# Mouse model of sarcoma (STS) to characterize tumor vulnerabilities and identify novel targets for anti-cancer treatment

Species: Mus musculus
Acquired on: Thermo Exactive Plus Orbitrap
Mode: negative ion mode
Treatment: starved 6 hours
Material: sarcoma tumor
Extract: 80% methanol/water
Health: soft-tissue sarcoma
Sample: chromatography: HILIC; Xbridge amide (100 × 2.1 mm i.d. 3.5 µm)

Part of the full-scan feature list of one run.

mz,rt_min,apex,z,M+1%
198.054,8.11,4.4e4,-,-
281.088,8.11,2.8e4,-,-
152.044,8.11,2.4e4,-,-
263.077,8.11,2.2e4,-,-
152.927,8.11,1.7e4,-,-
292.924,8.11,1.7e4,-,-
154.947,8.11,1.7e4,-,-
176.944,8.11,1.6e4,-,-
119.017,8.13,1.7e5,-,-
321.131,8.13,1.5e5,-,-
178.960,8.13,6.2e4,-,-
493.168,8.13,5.4e4,-,-
194.938,8.13,5.0e4,-,-
433.147,8.13,3.9e4,-,-
238.076,8.13,2.5e4,-,-
198.983,8.13,2.0e4,-,-
116.934,8.13,2.0e4,-,-
243.048,8.13,1.9e4,-,-
133.019,8.13,1.3e4,-,-
439.086,8.15,3.5e5,1,15
356.579,8.15,2.3e5,2,27
122.969,8.15,1.6e5,-,-
188.068,8.15,9.3e4,-,-
714.168,8.15,6.2e4,-,-
513.122,8.15,5.1e4,-,-
314.906,8.15,2.8e4,-,-
416.022,8.15,2.4e4,-,-
158.127,8.15,2.1e4,-,-
232.975,8.15,1.9e4,-,-
170.057,8.15,1.8e4,-,-
277.057,8.15,1.8e4,-,-
367.065,8.17,8.9e4,-,-
271.105,8.17,7.7e4,-,-
241.059,8.17,7.6e4,-,-
311.110,8.17,5.7e4,-,-
196.895,8.17,5.3e4,-,-
331.072,8.17,4.4e4,-,-
313.152,8.17,4.2e4,-,-
254.913,8.17,4.1e4,-,-
131.035,8.17,2.8e4,-,-
